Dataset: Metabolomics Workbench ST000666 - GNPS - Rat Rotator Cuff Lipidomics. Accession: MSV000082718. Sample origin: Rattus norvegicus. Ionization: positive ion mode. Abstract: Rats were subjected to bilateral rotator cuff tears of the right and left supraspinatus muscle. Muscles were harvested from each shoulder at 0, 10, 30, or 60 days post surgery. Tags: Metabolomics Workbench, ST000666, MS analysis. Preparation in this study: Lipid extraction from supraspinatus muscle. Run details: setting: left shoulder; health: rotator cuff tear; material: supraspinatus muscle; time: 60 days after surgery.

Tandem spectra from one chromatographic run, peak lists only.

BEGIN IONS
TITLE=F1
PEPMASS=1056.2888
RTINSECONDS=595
1056.2938 55
1054.2869 51
968.7683 100
968.6762 3
951.7551 4
949.7233 13
695.4949 9
623.5021 54
503.1020 4
429.0865 9
359.0275 2
356.0720 3
355.0698 11
299.0613 4
281.0505 3
239.0921 2
221.0856 2
END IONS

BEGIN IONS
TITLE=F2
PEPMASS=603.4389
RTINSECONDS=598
603.4414 35
545.4509 100
545.3762 3
545.3268 6
265.2508 2
264.2402 2
197.0800 12
163.1490 4
149.1322 3
145.1034 4
135.1173 5
END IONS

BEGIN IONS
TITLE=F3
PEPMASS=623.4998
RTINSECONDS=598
623.4998 100
603.6558 1
603.5286 65
603.4366 9
545.4549 18
545.4059 2
339.2888 2
337.2727 3
313.2742 1
197.0813 4
END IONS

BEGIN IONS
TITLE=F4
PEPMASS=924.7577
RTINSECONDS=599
920.7696 86
907.7649 5
903.7421 23
649.5186 9
647.5012 7
625.5135 9
623.5032 45
621.4857 38
605.5435 3
603.5260 4
601.5169 100
599.5022 61
575.5027 38
573.4888 8
339.2903 8
337.2750 11
287.2367 3
285.2230 3
269.2267 2
267.2115 2
265.2528 3
263.2373 2
201.1648 3
END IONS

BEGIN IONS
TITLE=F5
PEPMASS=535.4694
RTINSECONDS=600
535.4694 100
195.0319 6
149.1381 4
139.1086 3
81.0692 3
END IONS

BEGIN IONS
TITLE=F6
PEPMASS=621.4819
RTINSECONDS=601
621.4857 21
575.5002 100
561.4838 16
535.4745 2
END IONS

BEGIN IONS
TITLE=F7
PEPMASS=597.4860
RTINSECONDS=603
597.4855 89
521.4553 100
495.4398 11
END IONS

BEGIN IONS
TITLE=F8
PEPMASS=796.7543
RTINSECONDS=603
794.2031 4
779.7012 4
607.5546 4
606.5540 2
603.0310 3
597.4867 79
579.5254 25
578.5217 17
577.5176 4
553.5070 14
552.5001 15
551.4932 77
550.4891 58
549.4863 17
525.4769 49
524.4731 47
523.4630 100
522.4586 82
521.4561 70
497.4438 21
496.4431 23
495.4363 19
494.4264 4
END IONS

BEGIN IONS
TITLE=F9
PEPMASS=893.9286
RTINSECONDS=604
879.7395 100
861.7595 18
825.6855 3
599.5004 3
597.4825 4
549.4789 2
END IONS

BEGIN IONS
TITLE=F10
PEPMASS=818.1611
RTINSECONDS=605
445.4107 2
445.3642 100
445.2886 2
429.0883 2
427.3558 13
417.3729 15
403.3517 6
385.3419 8
359.0302 4
347.2508 5
319.2542 4
307.2991 14
289.2916 10
266.2733 4
221.1146 3
203.1028 5
193.0870 10
187.1422 2
184.0740 14
167.0587 2
165.0892 4
163.1428 5
151.0711 3
149.1304 5
139.0782 3
END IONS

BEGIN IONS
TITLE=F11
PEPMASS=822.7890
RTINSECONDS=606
820.1372 5
805.7176 6
605.5385 4
604.5372 3
579.5228 5
578.5208 4
577.5079 92
576.5052 72
575.5018 20
553.5077 3
552.5068 3
551.4927 33
550.4893 30
549.4778 100
548.4741 88
547.4706 27
525.4776 59
524.4744 64
523.4684 31
522.4576 10
521.4521 6
520.4421 3
264.2397 3
263.2364 4
END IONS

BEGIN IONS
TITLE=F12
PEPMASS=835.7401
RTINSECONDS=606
835.7382 100
833.1135 1
822.7432 38
805.7238 2
607.5262 1
605.5385 3
604.5322 2
601.5101 1
581.5095 1
579.5186 5
578.5192 3
577.5106 59
576.5053 46
575.5032 11
573.4810 2
564.5059 2
553.5067 2
551.4922 19
550.4894 17
549.4777 64
548.4741 53
547.4693 20
525.4775 36
524.4740 40
523.4683 17
522.4583 5
521.4509 3
520.4448 1
264.2416 1
263.2366 2
240.2408 1
239.2349 1
184.0721 1
END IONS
